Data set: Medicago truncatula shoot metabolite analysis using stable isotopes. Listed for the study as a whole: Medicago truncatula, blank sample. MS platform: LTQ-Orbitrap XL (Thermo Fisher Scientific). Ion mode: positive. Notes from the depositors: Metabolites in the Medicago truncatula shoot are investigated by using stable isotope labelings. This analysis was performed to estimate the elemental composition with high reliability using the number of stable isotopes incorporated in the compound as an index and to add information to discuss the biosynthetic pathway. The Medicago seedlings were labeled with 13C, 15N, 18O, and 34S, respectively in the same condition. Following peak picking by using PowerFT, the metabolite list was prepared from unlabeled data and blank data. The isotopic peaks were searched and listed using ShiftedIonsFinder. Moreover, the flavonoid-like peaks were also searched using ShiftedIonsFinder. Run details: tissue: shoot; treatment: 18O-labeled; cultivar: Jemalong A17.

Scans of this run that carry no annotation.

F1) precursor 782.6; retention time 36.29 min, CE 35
strong (>30%): 722.4 723.5
medium (5-30%): 502.6 520.5 598.5 599.5 641.6 684.6 721.3 764.2

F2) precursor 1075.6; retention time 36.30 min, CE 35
strong (>30%): 681.4 1031.5
medium (5-30%): 447.4 645.3 784.7 806.6 863.6 1029.4 1043.9 1052.6

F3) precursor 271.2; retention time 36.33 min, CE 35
strong (>30%): 253.2
medium (5-30%): 158.1 225.3 229.4 230.3 231.2 242.7 243.4 254.2 271.1

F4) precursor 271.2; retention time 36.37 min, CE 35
strong (>30%): 253.1
medium (5-30%): 167.2 225.0 229.2 230.2 231.2 241.3 243.1 254.2 271.3

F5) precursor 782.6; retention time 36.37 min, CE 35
strong (>30%): 722.5 723.5
medium (5-30%): 502.6 520.4 598.6 599.4 641.5 721.6 738.7
weak (<5%): 736.3

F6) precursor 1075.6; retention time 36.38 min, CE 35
strong (>30%): 782.5 989.7 990.3 1017.6 1029.5 1030.8 1031.8 1057.1
medium (5-30%): 741.2 845.5

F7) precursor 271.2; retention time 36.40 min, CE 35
strong (>30%): 230.3 253.1
medium (5-30%): 95.0 171.1 224.3 229.3 235.1 256.6 259.3 271.3

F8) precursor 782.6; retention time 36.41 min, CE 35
strong (>30%): 722.4 723.4
medium (5-30%): 502.5 520.4 598.6 599.5 641.5 696.9 721.4 738.5

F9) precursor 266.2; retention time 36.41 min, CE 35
strong (>30%): 249.2
medium (5-30%): 196.2 210.1 224.2 237.2 238.2 248.4
weak (<5%): 123.1 223.1 251.2

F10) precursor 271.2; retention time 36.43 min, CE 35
strong (>30%): 253.3
medium (5-30%): 157.2 175.2 215.3 230.2 235.0 248.0 251.0 254.3 271.5

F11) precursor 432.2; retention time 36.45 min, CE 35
strong (>30%): 387.2
medium (5-30%): 267.2 281.1 369.3

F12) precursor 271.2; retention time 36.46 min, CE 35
strong (>30%): 253.3 271.3
medium (5-30%): 157.1 227.1 229.1 230.2 243.2 251.1 254.3 256.4
